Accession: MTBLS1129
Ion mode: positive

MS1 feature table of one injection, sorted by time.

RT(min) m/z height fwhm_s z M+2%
3.68 884.277 5.6e3 2 1 -
3.68 737.404 1.3e4 3 - -
3.68 884.876 1.1e4 2 - -
3.68 737.234 1.1e4 2 3 -
3.68 737.735 8.1e3 2 - -
3.69 156.040 1.1e4 193 - -
3.73 272.936 9.0e3 3 - -
3.73 82.014 7.2e3 262 - -
3.73 257.975 4.9e3 8 - -
3.74 337.224 5.0e3 2 - -
3.75 218.151 6.6e3 27 - -
3.75 126.990 5.5e3 18 - -
3.75 104.008 3.9e3 145 - -
3.75 255.945 1.5e4 12 - -
3.76 326.084 8.7e3 2 - -
3.76 273.951 4.2e3 7 - -
3.77 231.907 6.8e3 2 - -
3.77 853.256 5.8e3 2 - -
3.77 658.632 5.2e3 3 - -
3.77 218.974 4.3e3 3 - -
3.77 658.777 3.8e3 3 - -
3.77 658.494 3.8e3 2 - -
3.78 762.249 3.3e4 3 - -
3.78 914.495 2.9e4 2 - -
3.78 914.693 1.5e4 2 - -
3.78 913.689 1.4e4 3 - -
3.78 768.238 1.2e4 3 - -
3.78 768.070 8.2e3 2 3 -
3.78 921.481 8.1e3 2 1 -
3.78 768.570 8.0e3 2 - -
3.78 921.885 7.9e3 3 - -
3.78 921.675 7.9e3 3 - -
3.78 914.890 7.1e3 3 - -
3.78 853.466 5.9e3 3 - -
3.78 765.576 4.6e3 3 3 -
3.78 853.855 4.3e3 2 - -
3.78 892.990 4.1e3 3 2 -
3.78 918.688 4.0e3 3 - -
3.78 767.900 3.8e3 2 1 -
3.78 761.585 2.0e4 3 1 -
3.78 918.495 4.7e3 3 - -
3.79 385.147 1.4e4 2 - -
3.79 272.933 9.4e3 25 - -
3.79 452.190 4.8e3 2 - -
3.80 255.010 3.9e3 26 - -
3.81 177.955 6.4e3 3 - -
3.81 474.305 4.3e3 2 - -
3.82 204.172 4.9e3 2 - -
3.83 844.252 5.0e3 3 - -
3.83 844.452 4.9e3 3 - -
3.83 844.046 4.8e3 3 - -
3.83 414.335 1.4e4 2 - -
3.84 315.176 4.9e3 3 - -
3.84 273.955 4.1e3 2 - -
3.84 282.903 3.9e3 15 - -
3.84 255.945 1.4e4 4 - -
3.86 389.251 3.8e3 3 - -
3.87 734.465 6.1e3 2 1 -
3.88 255.942 1.4e4 3 - -
3.88 273.951 4.2e3 5 - -
3.91 218.977 3.8e3 2 - -
3.92 399.769 8.2e3 23 - -
3.92 818.948 5.6e3 2 - -
3.93 655.355 5.0e3 2 - -
3.93 115.960 3.9e3 70 - -
3.94 760.582 2.4e4 20 - -
3.94 782.564 7.2e3 21 1 -
3.94 400.270 4.0e3 23 - -
3.94 762.588 3.7e3 11 - -
3.96 255.942 1.2e4 10 - -
3.96 231.904 6.0e3 3 - -
3.97 238.175 4.1e3 2 - -
3.98 786.596 8.0e3 14 - -
3.98 810.590 4.1e3 5 - -
4.00 787.598 5.6e3 18 - -
4.00 218.974 4.0e3 9 - -
4.00 273.951 3.8e3 4 - -
4.01 788.613 4.8e3 14 - -
4.01 241.980 2.8e4 3 - -
4.01 316.054 1.7e4 3 - -
4.01 188.920 1.5e4 1 - -
4.01 231.907 9.2e3 22 - -
4.01 273.955 7.5e3 8 - -
4.01 280.095 7.3e3 3 - -
4.03 255.945 1.4e4 4 - -
4.07 761.582 8.4e3 6 - -
4.08 236.999 5.5e3 14 - -
4.08 808.575 3.9e3 6 - -
4.09 857.723 5.8e3 3 - -
4.11 857.439 3.9e3 2 - -
4.13 296.117 8.2e3 2 - -
4.13 572.357 3.8e3 2 - -
4.13 579.692 4.7e3 2 - -
4.13 399.768 4.1e3 4 2 -
4.13 579.857 3.8e3 2 - -
4.14 299.110 7.6e3 3 - -
4.14 587.197 3.8e3 2 - -
4.14 594.370 4.8e3 2 3 -
4.15 601.708 4.4e3 2 - -
4.15 609.218 4.7e3 2 - -
